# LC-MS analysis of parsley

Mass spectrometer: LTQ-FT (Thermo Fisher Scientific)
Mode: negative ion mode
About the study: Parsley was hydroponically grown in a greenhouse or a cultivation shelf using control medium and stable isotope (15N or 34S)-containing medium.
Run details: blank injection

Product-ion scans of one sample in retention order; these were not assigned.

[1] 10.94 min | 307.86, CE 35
#M/Z, relative abundance (%)
263.86, 100
260.95, 15
215.91, 12
261.91, 10
217.62, 5
239.98, 4
99.16, 3
220.02, 2
290.09, 2
288.84, 2
191.80, 1
239.10, 1

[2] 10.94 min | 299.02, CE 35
#M/Z, relative abundance (%)
253.07, 100
254.91, 5
280.99, 4
207.16, 2
283.48, 1
201.25, 1

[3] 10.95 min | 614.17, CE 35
#M/Z, relative abundance (%)
593.08, 100
568.21, 97
595.78, 71
591.28, 48
524.14, 29
517.27, 26
524.82, 20
540.87, 18
570.80, 16
552.01, 9
586.81, 6

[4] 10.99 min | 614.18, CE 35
#M/Z, relative abundance (%)
590.65, 100
597.13, 82
568.83, 70
523.83, 54
551.88, 24
567.75, 16
603.55, 14
595.49, 11
572.83, 10
586.41, 7

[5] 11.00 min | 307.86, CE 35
#M/Z, relative abundance (%)
263.83, 100
215.92, 21
261.01, 12
262.05, 6
289.88, 5
280.20, 3
219.91, 3
218.10, 2
245.03, 2
160.86, 2
239.74, 2
250.08, 2
250.99, 1

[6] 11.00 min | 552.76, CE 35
#M/Z, relative abundance (%)
552.85, 100
518.87, 76
529.23, 43
466.05, 39
546.85, 25
423.18, 18
222.02, 15
467.94, 12
535.51, 5
506.21, 3

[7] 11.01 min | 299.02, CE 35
#M/Z, relative abundance (%)
253.05, 100
255.03, 4
281.04, 3
227.09, 2
269.95, 1

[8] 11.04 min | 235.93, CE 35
#M/Z, relative abundance (%)
145.91, 100
191.83, 31
220.98, 7
147.94, 2

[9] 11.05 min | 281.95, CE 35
#M/Z, relative abundance (%)
235.88, 100
237.97, 5
263.89, 5
224.39, 3
253.85, 2
112.23, 2
261.64, 1

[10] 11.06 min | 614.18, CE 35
#M/Z, relative abundance (%)
591.26, 100
596.04, 60
569.81, 51
568.75, 33
596.90, 20
545.07, 19
567.61, 18
598.25, 10
498.21, 10

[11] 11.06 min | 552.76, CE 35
#M/Z, relative abundance (%)
506.98, 100
484.53, 62
517.18, 54
478.95, 42
468.62, 21
532.66, 16
464.56, 15
222.06, 11
454.33, 7

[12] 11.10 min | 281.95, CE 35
#M/Z, relative abundance (%)
235.98, 100
263.97, 3
238.18, 2
237.23, 1

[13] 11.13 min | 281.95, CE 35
#M/Z, relative abundance (%)
235.94, 100
263.96, 7
254.08, 5
238.06, 4
234.15, 2

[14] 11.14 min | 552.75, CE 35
#M/Z, relative abundance (%)
539.77, 100
507.04, 53
543.24, 51
513.27, 39
496.48, 32
465.68, 21
315.47, 20
537.92, 10

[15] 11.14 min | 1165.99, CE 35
#M/Z, relative abundance (%)
1006.09, 100
1143.29, 14

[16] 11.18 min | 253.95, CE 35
#M/Z, relative abundance (%)
208.03, 100
236.00, 64
217.82, 58
207.24, 44
209.99, 7
215.85, 6
226.08, 5
165.25, 5
140.03, 4
211.31, 1

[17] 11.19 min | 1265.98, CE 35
#M/Z, relative abundance (%)
1106.00, 100
1248.21, 54

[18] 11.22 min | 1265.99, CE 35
#M/Z, relative abundance (%)
1218.53, 100
1106.42, 79
557.28, 76
1105.44, 40

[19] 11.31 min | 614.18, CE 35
#M/Z, relative abundance (%)
605.70, 100
595.89, 89
468.10, 83
591.12, 82
570.64, 79
596.53, 53
567.54, 52
456.76, 46

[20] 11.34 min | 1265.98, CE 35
#M/Z, relative abundance (%)
1106.13, 100
1189.27, 5

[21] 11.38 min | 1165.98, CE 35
#M/Z, relative abundance (%)
1005.98, 100
1119.65, 7

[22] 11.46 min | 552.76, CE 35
#M/Z, relative abundance (%)
506.85, 100
529.48, 69
406.74, 51
465.01, 45
479.52, 41
534.71, 38
485.18, 14
506.02, 11

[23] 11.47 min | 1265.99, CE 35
#M/Z, relative abundance (%)
1105.98, 100
1197.39, 19
781.74, 7

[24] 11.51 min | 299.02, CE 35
#M/Z, relative abundance (%)
253.11, 100
281.14, 4
255.00, 3
268.88, 2
206.20, 1
238.07, 1

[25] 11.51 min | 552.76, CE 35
#M/Z, relative abundance (%)
478.69, 100
506.16, 62
552.81, 40
534.97, 28
506.98, 27
426.93, 24
514.91, 13
496.46, 12

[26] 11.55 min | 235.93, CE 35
#M/Z, relative abundance (%)
145.93, 100
191.92, 26
147.90, 4
191.32, 3
220.74, 3
101.91, 2
190.04, 1
217.96, 1

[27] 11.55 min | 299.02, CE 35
#M/Z, relative abundance (%)
253.11, 100
280.91, 4
254.89, 3
275.84, 2
290.57, 2
284.21, 1

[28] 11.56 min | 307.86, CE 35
#M/Z, relative abundance (%)
263.92, 100
215.87, 15
261.02, 10
261.99, 4
217.73, 4
219.87, 3
289.06, 2
245.18, 1
240.01, 1
289.90, 1

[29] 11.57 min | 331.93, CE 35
#M/Z, relative abundance (%)
285.91, 100
303.69, 5
313.56, 4
295.39, 3
240.17, 3
322.93, 3
260.14, 2
316.81, 1

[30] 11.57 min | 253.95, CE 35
#M/Z, relative abundance (%)
208.03, 100
236.01, 63
217.85, 40
206.95, 28
210.01, 24
216.08, 13
198.98, 5
180.97, 4
226.29, 3
238.73, 3
158.08, 3
111.92, 2
244.56, 2

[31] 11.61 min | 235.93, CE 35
#M/Z, relative abundance (%)
145.81, 100
191.91, 19
191.24, 6
220.87, 6
189.85, 2
101.87, 2

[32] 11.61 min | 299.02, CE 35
#M/Z, relative abundance (%)
253.10, 100
255.00, 6
207.09, 3
271.05, 3
253.95, 1
231.22, 1
276.10, 1

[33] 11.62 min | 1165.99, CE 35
#M/Z, relative abundance (%)
1005.82, 100
906.05, 59
1102.66, 14

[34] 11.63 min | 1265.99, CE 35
#M/Z, relative abundance (%)
1106.11, 100
1266.00, 32

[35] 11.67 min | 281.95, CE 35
#M/Z, relative abundance (%)
235.88, 100
245.89, 5
264.01, 4
238.07, 2
237.19, 1
221.78, 1

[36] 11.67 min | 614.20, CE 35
#M/Z, relative abundance (%)
595.67, 100
525.81, 15
567.79, 14
542.95, 12
505.82, 11

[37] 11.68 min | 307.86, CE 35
#M/Z, relative abundance (%)
263.87, 100
215.94, 20
260.98, 15
288.97, 8
261.96, 6
271.88, 5
290.05, 2
280.21, 2
235.73, 2
279.26, 1
217.80, 1

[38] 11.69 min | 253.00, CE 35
#M/Z, relative abundance (%)
206.99, 100
178.94, 2

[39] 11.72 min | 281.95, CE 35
#M/Z, relative abundance (%)
235.88, 100
263.88, 6
245.92, 3
238.31, 1
253.76, 1

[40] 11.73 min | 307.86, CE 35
#M/Z, relative abundance (%)
263.93, 100
216.03, 27
261.05, 18
261.85, 11
217.79, 8
290.03, 4
292.48, 4
293.22, 3
215.40, 3
167.86, 2
279.02, 1
175.30, 1
262.74, 1

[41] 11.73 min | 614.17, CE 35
#M/Z, relative abundance (%)
590.41, 100
573.15, 46
526.22, 40
521.69, 39
544.87, 27
567.69, 23
352.92, 18
582.30, 17
523.90, 16
613.77, 6

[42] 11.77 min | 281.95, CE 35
#M/Z, relative abundance (%)
235.97, 100
238.06, 4
245.72, 3
263.75, 3
254.80, 1
265.08, 1

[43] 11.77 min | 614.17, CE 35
#M/Z, relative abundance (%)
567.84, 100
554.98, 92
601.85, 45
605.45, 26

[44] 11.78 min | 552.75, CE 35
#M/Z, relative abundance (%)
534.94, 100
514.80, 49
543.45, 35
514.14, 31
531.53, 24
529.77, 23
504.35, 18
497.89, 14
456.55, 13
506.77, 13
406.90, 13
521.08, 7
478.45, 6

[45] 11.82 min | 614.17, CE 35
#M/Z, relative abundance (%)
590.83, 100
524.24, 55
479.71, 38
354.61, 32

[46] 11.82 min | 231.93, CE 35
#M/Z, relative abundance (%)
187.84, 100
185.80, 10
144.01, 4
141.93, 4
214.04, 2
151.40, 1

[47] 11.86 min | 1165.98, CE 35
#M/Z, relative abundance (%)
1006.15, 100
805.77, 28
1144.94, 24
1075.29, 11

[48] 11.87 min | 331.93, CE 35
#M/Z, relative abundance (%)
285.98, 100
313.94, 16
303.40, 16
287.87, 10
240.11, 9
286.97, 7
322.32, 6
239.48, 5
215.69, 5
256.02, 4
235.93, 4
162.72, 3
305.87, 3
221.06, 2

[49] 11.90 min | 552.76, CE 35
#M/Z, relative abundance (%)
506.84, 100
524.78, 93
544.74, 76
478.84, 73
543.03, 72
469.09, 42
534.81, 30
449.52, 29
490.70, 22

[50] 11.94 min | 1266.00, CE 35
#M/Z, relative abundance (%)
1106.11, 100
1265.88, 32
1006.08, 9

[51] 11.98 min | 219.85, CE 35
#M/Z, relative abundance (%)
201.88, 100
204.88, 54
175.52, 28
219.96, 13
181.93, 10
183.89, 5
190.80, 2
202.82, 2
174.17, 2

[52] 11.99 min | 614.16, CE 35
#M/Z, relative abundance (%)
592.01, 100
569.90, 79
567.85, 79
549.60, 45
552.63, 40
596.62, 35
551.67, 28
611.86, 19
595.90, 18
568.65, 14

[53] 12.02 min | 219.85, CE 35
#M/Z, relative abundance (%)
201.80, 100
204.84, 66
175.70, 26
183.95, 14
219.96, 9
191.13, 6
127.19, 4
147.61, 3
129.77, 2
126.29, 2
181.98, 2

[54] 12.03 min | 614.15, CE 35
#M/Z, relative abundance (%)
605.36, 100
468.02, 14
569.75, 11
261.24, 11
555.77, 9
596.56, 7
521.90, 5
522.62, 3

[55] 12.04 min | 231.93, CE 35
#M/Z, relative abundance (%)
187.94, 100
185.86, 4
203.94, 2
143.95, 2
160.20, 1
213.21, 1

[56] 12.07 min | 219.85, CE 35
#M/Z, relative abundance (%)
204.83, 100
201.90, 77
183.93, 30
176.01, 24
219.84, 16
181.87, 6
145.87, 6
174.02, 5
189.97, 3

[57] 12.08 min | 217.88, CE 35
#M/Z, relative abundance (%)
202.81, 100
181.96, 9
174.01, 4
173.01, 1
199.91, 1
217.96, 1
179.76, 1

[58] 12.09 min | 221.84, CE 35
#M/Z, relative abundance (%)
177.96, 100
203.83, 95
185.97, 14
175.97, 11
183.95, 11
221.76, 7
206.84, 7
205.93, 4
194.90, 3
176.88, 3
186.96, 3
164.87, 1
161.12, 1

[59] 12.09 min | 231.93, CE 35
#M/Z, relative abundance (%)
187.86, 100
159.90, 5
185.97, 3
157.85, 2
143.96, 1

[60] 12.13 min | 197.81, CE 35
#M/Z, relative abundance (%)
153.94, 100
153.26, 84
150.85, 55
179.12, 41
197.72, 37
182.87, 29
135.91, 28
109.00, 21
162.89, 10
99.21, 10
170.04, 8

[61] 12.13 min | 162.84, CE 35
#M/Z, relative abundance (%)
118.91, 100
135.17, 36
162.86, 4
114.94, 4

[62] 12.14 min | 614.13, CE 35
#M/Z, relative abundance (%)
567.21, 100
541.02, 71
568.83, 41
570.46, 41
576.57, 30
569.59, 28

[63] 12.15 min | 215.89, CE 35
#M/Z, relative abundance (%)
200.91, 100
187.14, 3
171.74, 2
125.92, 2
125.30, 2
154.99, 1
152.95, 1

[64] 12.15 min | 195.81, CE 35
#M/Z, relative abundance (%)
130.95, 100
151.86, 83
151.01, 36
169.28, 13
149.80, 12
178.00, 11
159.03, 9
167.95, 8
177.08, 8
164.69, 7
124.11, 7
131.95, 6

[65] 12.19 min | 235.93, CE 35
#M/Z, relative abundance (%)
145.88, 100
191.96, 22
220.96, 7
147.90, 6
191.22, 6
189.91, 1
207.12, 1
98.81, 1

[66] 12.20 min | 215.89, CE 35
#M/Z, relative abundance (%)
200.88, 100
179.99, 5
187.06, 4
171.54, 3
168.99, 3
188.03, 3
197.09, 2
170.08, 2
172.28, 2
125.91, 1
185.95, 1
127.97, 1

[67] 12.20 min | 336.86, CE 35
#M/Z, relative abundance (%)
191.01, 100
292.87, 62
291.00, 54
268.99, 24
301.30, 20
299.26, 12
274.79, 11
181.05, 7
147.15, 6
319.10, 5
262.91, 5
211.17, 5

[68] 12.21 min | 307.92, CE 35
#M/Z, relative abundance (%)
215.92, 100
263.82, 66
261.83, 13
218.06, 3
214.07, 2
270.00, 2
292.00, 2
204.78, 1
289.96, 1
280.16, 1

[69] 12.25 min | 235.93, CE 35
#M/Z, relative abundance (%)
145.85, 100
192.01, 21
220.96, 10
191.36, 9
147.92, 5
189.89, 2
101.94, 1
199.81, 1

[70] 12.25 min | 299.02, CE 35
#M/Z, relative abundance (%)
252.99, 100
255.04, 2
281.01, 2
289.51, 1
207.06, 1
269.15, 1

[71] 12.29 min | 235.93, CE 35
#M/Z, relative abundance (%)
145.97, 100
191.98, 22
220.97, 8
191.14, 5
147.91, 4
218.13, 2
189.79, 2

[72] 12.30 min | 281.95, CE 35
#M/Z, relative abundance (%)
235.97, 100
263.90, 6
237.95, 4
253.90, 3
245.98, 3
197.92, 1

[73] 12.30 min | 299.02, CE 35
#M/Z, relative abundance (%)
252.97, 100
255.03, 5
281.07, 4
270.73, 2
207.17, 1

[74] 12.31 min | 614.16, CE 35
#M/Z, relative abundance (%)
567.88, 100
550.95, 82
584.72, 52
578.10, 42
588.81, 27
481.52, 26
596.13, 23
524.75, 21
597.80, 17
590.50, 15
507.95, 15
523.94, 15

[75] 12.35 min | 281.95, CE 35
#M/Z, relative abundance (%)
235.88, 100
263.98, 7
237.91, 6
246.01, 3
236.88, 3

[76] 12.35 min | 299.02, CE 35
#M/Z, relative abundance (%)
253.09, 100
254.85, 8
281.06, 7
230.95, 2
283.01, 2
227.13, 2
237.09, 1
243.03, 1

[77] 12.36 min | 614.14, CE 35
#M/Z, relative abundance (%)
568.40, 100
598.81, 25
590.42, 23
596.76, 12
569.19, 11
613.84, 9
217.95, 7
524.00, 7
555.59, 6
468.08, 6
530.19, 5
545.88, 5
549.05, 5
576.11, 4

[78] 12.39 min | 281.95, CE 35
#M/Z, relative abundance (%)
235.99, 100
263.86, 10
237.95, 4
246.01, 3
239.33, 2
253.84, 2
213.16, 2
203.92, 2

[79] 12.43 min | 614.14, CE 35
#M/Z, relative abundance (%)
577.74, 100
597.20, 61
569.61, 57
545.93, 52
542.70, 45
595.88, 39
525.10, 25

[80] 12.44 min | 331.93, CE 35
#M/Z, relative abundance (%)
286.02, 100
240.03, 11
236.01, 3
288.09, 3
226.28, 3
159.08, 2

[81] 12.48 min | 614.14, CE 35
#M/Z, relative abundance (%)
567.96, 100
577.92, 63
605.36, 31
523.51, 26
398.96, 13

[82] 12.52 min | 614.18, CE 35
#M/Z, relative abundance (%)
524.29, 100
605.87, 47
606.81, 28
571.28, 24
567.80, 14
569.80, 11
590.92, 9
507.31, 8
596.83, 8
552.71, 5

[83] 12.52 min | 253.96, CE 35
#M/Z, relative abundance (%)
217.89, 100
208.00, 82
235.93, 45
215.90, 20
207.07, 17
226.10, 13
162.92, 5
119.06, 4
153.20, 3
180.00, 2
157.21, 2

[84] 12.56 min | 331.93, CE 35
#M/Z, relative abundance (%)
285.96, 100
239.91, 22
285.35, 18
303.74, 11
317.22, 10
314.67, 7
313.45, 4
323.53, 3
236.32, 3
287.67, 3
304.99, 3
308.61, 2
306.99, 2
169.93, 2

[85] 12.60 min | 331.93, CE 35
#M/Z, relative abundance (%)
286.00, 100
240.01, 26
275.44, 10
236.25, 6
314.04, 6
287.70, 5
208.28, 4
225.90, 3
296.28, 3
316.86, 3
247.93, 2
230.82, 2
182.05, 2
219.88, 2

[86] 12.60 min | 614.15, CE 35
#M/Z, relative abundance (%)
605.69, 100
545.90, 89
561.73, 53
596.92, 31
557.69, 31
582.83, 29
586.63, 25
537.76, 21
583.83, 15

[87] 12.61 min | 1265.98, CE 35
#M/Z, relative abundance (%)
1106.26, 100
1006.20, 4

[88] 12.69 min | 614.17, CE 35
#M/Z, relative abundance (%)
599.83, 100
527.22, 67
523.69, 44
567.61, 44
584.88, 40
597.83, 36
463.39, 26
572.80, 25
568.22, 15
569.17, 4

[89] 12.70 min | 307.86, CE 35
#M/Z, relative abundance (%)
263.79, 100
215.85, 31
260.89, 9
245.91, 7
289.91, 6
262.10, 5
219.96, 4
218.21, 3
159.94, 3
191.92, 2
272.05, 2
274.22, 2
236.19, 2
275.16, 2

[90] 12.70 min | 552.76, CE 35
#M/Z, relative abundance (%)
529.92, 100
508.84, 81
535.23, 77
506.99, 54
531.18, 47
478.96, 44
490.91, 25
485.18, 21
530.52, 10
522.37, 7

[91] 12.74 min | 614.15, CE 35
#M/Z, relative abundance (%)
604.83, 100
568.68, 41
583.24, 36
567.98, 34
525.85, 26
595.93, 26
526.86, 16
529.88, 15
